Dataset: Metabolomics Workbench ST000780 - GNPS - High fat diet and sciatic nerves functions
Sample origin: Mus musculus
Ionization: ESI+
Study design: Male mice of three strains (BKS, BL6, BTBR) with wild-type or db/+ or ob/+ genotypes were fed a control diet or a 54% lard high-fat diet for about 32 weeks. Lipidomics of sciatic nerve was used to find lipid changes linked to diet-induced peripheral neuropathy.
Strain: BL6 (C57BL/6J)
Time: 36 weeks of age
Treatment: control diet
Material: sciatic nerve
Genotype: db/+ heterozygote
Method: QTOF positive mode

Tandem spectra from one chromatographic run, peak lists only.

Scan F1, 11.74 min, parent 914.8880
strong (>30%): 643.634 914.879
medium (5-30%): 559.543 587.572 615.604 617.620 897.852
weak (<5%): 517.493 531.507 545.524 573.556 601.589 629.623 893.823

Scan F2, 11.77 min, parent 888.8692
strong (>30%): 589.589 617.621 888.868
medium (5-30%): 533.527 547.543 561.556 603.604 871.846
weak (<5%): 545.532 559.543 591.603

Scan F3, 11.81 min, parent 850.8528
strong (>30%): 577.589 591.604 850.851
medium (5-30%): 507.511 521.526 535.542 549.558 551.500 563.572 577.525 605.619
weak (<5%): 576.509 579.525 833.824

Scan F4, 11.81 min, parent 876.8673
strong (>30%): 605.620 876.865
medium (5-30%): 533.525 547.543 549.559 561.557 577.589 589.589 591.602 603.528 603.603 617.620 691.647 859.842
weak (<5%): 519.509 521.526 535.543 563.573 575.502 575.573 577.512 619.635

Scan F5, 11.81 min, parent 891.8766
strong (>30%): 891.881
medium (5-30%): 59.063 620.629
weak (<5%): 369.357 533.512 534.535 535.539 549.561 561.550 562.564 563.576 577.507 577.529 577.579 590.599 591.555 591.590 592.489 592.607 594.618 603.548 604.603 604.630 605.614 606.609 617.630 618.623 619.632 765.583 803.540 804.571 809.638 874.835

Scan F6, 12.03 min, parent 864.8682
strong (>30%): 535.542 591.605 864.868
medium (5-30%): 521.525 549.557 563.574 577.588 605.619 619.635
weak (<5%): 507.512

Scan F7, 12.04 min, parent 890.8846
strong (>30%): 591.603 619.634 890.881
medium (5-30%): 533.525 535.539 547.541 561.556 563.571 575.573 603.603 605.618 617.617
weak (<5%): 549.557 577.588 589.588 631.636 873.854

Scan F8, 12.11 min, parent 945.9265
strong (>30%): 945.920
medium (5-30%): 59.063
weak (<5%): 184.074 783.546 825.558

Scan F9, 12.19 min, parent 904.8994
strong (>30%): 605.619 904.898
medium (5-30%): 547.541 549.557 561.556 575.572 589.588 617.619 619.633 631.635 633.649
weak (<5%): 533.526 563.572 577.587 591.604 603.603 605.542 645.650 887.873

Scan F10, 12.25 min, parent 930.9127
strong (>30%): 930.914
medium (5-30%): 575.573 587.574 589.589 603.603 631.634 645.650 659.665 872.703 913.887
weak (<5%): 184.073 533.527 545.525 547.543 559.540 561.558 573.558 601.587 615.604 617.620 633.655 643.634

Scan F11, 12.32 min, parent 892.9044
strong (>30%): 549.556 619.635 892.899
medium (5-30%): 535.542 563.573 577.588 605.618 633.650
weak (<5%): 521.525 591.605 833.597 875.872

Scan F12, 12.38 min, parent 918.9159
strong (>30%): 575.574 619.635 918.916
medium (5-30%): 561.557 563.574 589.588 631.635 645.650 647.667
weak (<5%): 533.528 535.541 547.543 549.557 577.590 591.604 603.604 605.620 617.619 633.652 659.668 831.582 901.891

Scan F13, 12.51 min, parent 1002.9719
strong (>30%): 619.596 647.627 675.659 1002.972
medium (5-30%): 673.642 687.619 715.654 985.940
weak (<5%): 659.592

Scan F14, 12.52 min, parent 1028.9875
strong (>30%): 701.674 1028.987
medium (5-30%): 645.611 659.594 673.643 1011.954
weak (<5%): 687.626

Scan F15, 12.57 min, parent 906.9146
strong (>30%): 563.572 906.913
medium (5-30%): 535.542 549.555 577.589 619.634 633.648 647.667
weak (<5%): 521.526 591.604 605.620 889.885

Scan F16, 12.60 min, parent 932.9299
strong (>30%): 589.589 932.931
medium (5-30%): 561.559 575.572 603.604 633.651 661.682
weak (<5%): 547.542 549.557 563.576 577.588 591.602 605.618 617.618 619.636 631.637 645.648 647.667 659.667 673.682 915.908

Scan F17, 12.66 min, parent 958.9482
strong (>30%): 958.944
medium (5-30%): 561.555 575.572 587.569 589.587 601.587 603.601 615.603 617.616 629.620 659.665 687.697 941.914
weak (<5%): 100.113 184.073 519.511 533.523 545.527 547.540 559.541 573.555 631.634 643.628 645.653 657.647 661.681 671.660 673.682 685.680 699.687 900.731

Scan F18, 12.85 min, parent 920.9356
strong (>30%): 563.572 577.588 920.929
medium (5-30%): 535.541 549.556 591.604 633.651 647.665
weak (<5%): 605.618 619.633 661.677 833.584 835.661

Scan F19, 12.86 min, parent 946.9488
strong (>30%): 946.944
medium (5-30%): 561.556 575.572 589.587 603.603 617.619 647.665 675.695
weak (<5%): 533.527 535.541 547.542 549.557 563.575 577.591 591.602 605.618 619.634 631.631 633.647 645.646 659.663 661.684 673.680 929.920

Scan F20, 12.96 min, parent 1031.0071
strong (>30%): 647.630 703.691 1030.998
medium (5-30%): 619.600 673.646 675.660 701.678 715.655 1013.976
weak (<5%): 645.619 689.639 743.690

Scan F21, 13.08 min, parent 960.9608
strong (>30%): 960.962
medium (5-30%): 561.558 575.573 589.590 603.604 617.619 631.636 661.681 943.935
weak (<5%): 535.546 547.544 549.555 563.574 577.586 591.601 605.618 619.633 633.651 645.651 647.664 659.668 673.684 675.697 687.699 689.713 925.787 943.789

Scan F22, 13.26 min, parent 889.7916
strong (>30%): 704.662 889.790
medium (5-30%): 59.063 853.562
weak (<5%): 605.552 690.653 703.669 742.475 782.571 802.536 804.541 829.492

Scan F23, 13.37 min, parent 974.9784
strong (>30%): 974.976
medium (5-30%): 561.557 575.573 589.588 603.602 617.622 631.636 645.653 675.700
weak (<5%): 369.368 533.532 535.541 547.538 549.561 563.577 577.593 591.604 605.620 619.636 633.648 647.667 659.674 661.673 673.687 687.700 701.715 703.727 715.727 875.640 957.946 971.834

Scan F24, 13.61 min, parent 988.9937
strong (>30%): 988.993
medium (5-30%): 575.573 589.588 603.605 617.619 631.636 645.651 659.666 971.975
weak (<5%): 507.513 521.525 535.541 549.560 561.559 563.572 577.586 591.607 605.618 619.638 633.649 647.668 661.679 673.686 675.694 687.695 689.712 701.714 715.731 717.742 729.733

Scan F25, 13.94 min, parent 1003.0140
strong (>30%): 1003.008
medium (5-30%): 563.572 589.592 603.605 617.619 631.632 645.653 659.666 673.683
weak (<5%): 507.520 521.520 533.532 535.543 547.546 549.557 561.561 575.573 577.592 591.606 605.616 619.639 647.660 647.689 661.678 675.698 687.696 701.706 703.730 715.728 729.738 729.766 895.677 942.541 942.938 985.986 999.783

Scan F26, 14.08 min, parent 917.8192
strong (>30%): 917.823
medium (5-30%): 59.063 830.564 835.660
weak (<5%): 195.040 442.052 652.583 723.515 751.537 760.567 771.472 776.578 795.859 810.621 814.479 822.465 822.495 830.607 832.586 836.634 840.459 840.496 852.538 854.495 854.615 857.496 857.523 859.706 859.717 881.516 882.565 900.482 900.521 900.590 914.725 914.883

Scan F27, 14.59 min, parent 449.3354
strong (>30%): 59.063 195.037 449.338
medium (5-30%): 116.969 196.038 197.039 239.002 253.089 255.097 284.920 318.981 344.912 361.024 361.039 368.339 372.057 386.348 388.929 388.993
weak (<5%): 220.972 232.989 254.105 278.983 284.951 292.995 293.021 326.967 329.030 362.877 364.893 396.206 405.033 414.292

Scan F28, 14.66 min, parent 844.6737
strong (>30%): 844.673
medium (5-30%): 184.073 659.594
weak (<5%): 573.485

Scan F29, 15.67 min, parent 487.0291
strong (>30%): 427.011
medium (5-30%): 232.982 324.906 426.925 445.017 487.031
weak (<5%): 146.873 217.015 339.036 342.922

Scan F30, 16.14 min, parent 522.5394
strong (>30%): 434.435 522.534
medium (5-30%): 505.510
weak (<5%): 451.461 520.870

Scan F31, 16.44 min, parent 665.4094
strong (>30%): 665.417
medium (5-30%): 133.085 217.018 411.045 605.062 630.537 656.903
weak (<5%): 59.062 89.061 131.074 175.097 177.112 195.033 221.139 253.091 309.197 353.219 545.153 550.494 587.046 605.107 605.133 648.383 648.543

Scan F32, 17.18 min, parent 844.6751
strong (>30%): 844.670
medium (5-30%): 184.073 659.595

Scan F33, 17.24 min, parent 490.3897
strong (>30%): 100.113 195.037 237.084 238.087 490.386
medium (5-30%): 83.087 116.969 196.038 296.139 432.120 455.335
weak (<5%): 59.063 217.024 238.998 253.086

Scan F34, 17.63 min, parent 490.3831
strong (>30%): 100.113 195.036 237.083 238.087 490.386
medium (5-30%): 116.968 196.038 295.137 296.137 432.121
weak (<5%): 342.014 391.286 395.231 430.249 432.101 455.325 455.353

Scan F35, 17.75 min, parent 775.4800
strong (>30%): 775.481
medium (5-30%): 660.595 715.449 766.967
weak (<5%): 89.060 133.086 177.112 184.073 221.138 265.169 339.289 339.302 340.293 445.203 715.186

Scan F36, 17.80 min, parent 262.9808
strong (>30%): 104.992 262.981
medium (5-30%): 82.999 101.009 101.951 143.020 143.056 162.008 180.979 203.077 203.112
weak (<5%): 98.977 105.028 116.969 142.976 161.030 161.067 195.035 220.972

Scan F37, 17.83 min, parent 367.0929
strong (>30%): 59.063 263.019 309.040 367.095
medium (5-30%): 195.036 220.971 306.852 340.081
weak (<5%): 104.992 105.031 164.922 173.079 204.978 280.097 306.996 322.951

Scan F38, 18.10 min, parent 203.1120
strong (>30%): 82.999 101.009 143.018 143.055
medium (5-30%): 95.065 102.970 111.004 119.023 125.026 125.073 155.084 161.038 161.069 167.080 185.088 186.127
weak (<5%): 96.071 129.093 137.069 146.076 150.100 162.007

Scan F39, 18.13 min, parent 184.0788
strong (>30%): 82.999 101.010 124.025 143.055
medium (5-30%): 111.003 119.019 124.041 125.105 126.091 143.020 161.067 166.135 167.067 184.083
weak (<5%): 88.074 98.985 101.952

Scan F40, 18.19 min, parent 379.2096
strong (>30%): 214.954 256.962 258.959
medium (5-30%): 149.024 154.933 172.942 196.943 216.950 232.966 257.000 257.969 275.008 280.097 298.954 318.953 319.004 338.960
weak (<5%): 195.037 198.959 220.940 276.952 279.096
